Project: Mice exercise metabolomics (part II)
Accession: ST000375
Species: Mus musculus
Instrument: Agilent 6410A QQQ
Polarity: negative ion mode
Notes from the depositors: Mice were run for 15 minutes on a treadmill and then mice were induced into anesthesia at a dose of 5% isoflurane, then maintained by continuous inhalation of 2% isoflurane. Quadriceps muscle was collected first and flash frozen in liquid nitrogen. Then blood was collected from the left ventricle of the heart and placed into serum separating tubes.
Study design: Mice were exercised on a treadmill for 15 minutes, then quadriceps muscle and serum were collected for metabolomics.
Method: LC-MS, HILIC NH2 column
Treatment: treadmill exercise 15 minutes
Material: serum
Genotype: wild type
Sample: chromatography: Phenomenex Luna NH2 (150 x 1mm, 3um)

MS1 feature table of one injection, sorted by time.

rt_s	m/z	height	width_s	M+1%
735	208.070	8.1e2	7	-
737	308.099	1.9e3	15	-
737	216.136	1.1e3	17	-
738	263.058	1.2e3	26	-
739	470.255	9.2e2	40	-
740	285.101	1.3e3	11	-
740	341.030	1.0e3	18	-
741	647.466	3.8e3	16	43
742	157.126	1.9e3	8	-
743	655.443	1.4e3	10	47
744	326.065	2.9e3	7	-
744	160.843	2.5e3	130	-
744	645.450	9.6e2	16	-
744	347.089	8.7e2	12	-
746	291.097	1.1e3	9	-
747	152.884	9.7e2	35	-
748	250.980	1.2e3	9	-
749	136.892	1.2e3	66	-
750	274.054	2.9e3	87	-
750	170.834	1.6e3	73	-
750	337.079	1.1e3	8	-
751	331.103	1.3e3	15	-
751	132.869	9.7e2	30	-
752	325.021	2.8e3	72	-
753	339.035	1.9e3	82	-
753	208.073	8.4e2	15	-
754	261.058	2.9e3	94	-
754	171.141	9.2e2	5	-
754	287.911	8.6e2	26	-
756	256.237	1.3e3	74	-
757	162.840	2.3e3	137	-
757	345.091	1.9e3	62	-
757	234.923	1.3e3	45	-
757	388.135	8.9e2	52	-
758	248.047	1.7e3	19	-
758	327.018	1.4e3	16	-
758	276.053	1.1e3	20	-
759	174.955	1.2e3	20	-
759	329.094	1.0e3	61	-
759	341.033	1.0e3	50	-
759	136.936	8.6e2	38	-
760	154.947	2.1e3	96	-
760	258.922	9.7e2	53	-
762	248.045	2.1e3	20	-
762	250.981	1.3e3	23	-
762	330.082	1.2e3	66	-
764	487.283	1.2e3	34	-
765	331.109	1.3e3	38	-
766	164.837	8.9e2	50	-
767	195.043	8.7e2	12	-
767	513.299	8.7e2	61	-
768	195.812	3.6e3	144	-
768	285.100	1.3e3	32	-
768	161.843	8.8e2	46	-
769	210.933	3.8e3	59	-
770	306.077	8.7e2	11	-
770	268.899	8.5e2	11	-
771	193.054	1.4e3	14	-
771	233.926	1.3e3	49	-
772	257.820	9.3e2	29	-
773	171.138	1.2e3	20	-
773	263.056	1.1e3	32	-
773	172.833	1.1e3	74	-
774	137.037	3.4e3	9	-
775	209.936	1.3e3	37	-
775	503.274	8.4e2	22	-
776	487.286	1.7e3	15	-
776	136.937	1.0e3	20	-
776	316.062	1.0e3	25	-
777	331.109	1.4e3	22	-
777	234.925	1.3e3	8	-
778	357.105	3.6e3	9	-
778	199.806	2.3e3	125	-
778	285.103	1.3e3	9	-
778	171.143	8.4e2	5	-
779	256.240	9.6e2	4	-
781	472.255	8.6e2	33	-
781	168.836	8.5e2	16	-
781	417.065	8.0e2	9	-
782	141.018	3.1e3	27	-
782	171.137	1.1e3	6	-
782	329.092	9.0e2	11	-
783	288.910	2.6e3	54	-
783	288.067	1.0e3	35	-
783	276.052	9.8e2	10	-
784	967.003	2.2e3	178	37
784	345.089	1.7e3	30	-
784	292.892	8.0e2	15	-
785	489.281	9.9e2	38	-
785	209.934	9.8e2	6	-
785	806.987	8.7e2	36	-
787	417.071	9.2e2	39	-
787	193.056	9.0e2	38	-
787	880.022	8.3e2	125	-
789	248.043	1.5e3	17	-
789	329.097	8.6e2	12	-
790	143.110	8.8e2	11	-
791	189.993	3.5e3	11	-
791	169.988	2.2e3	8	-
791	88.043	2.1e3	8	-
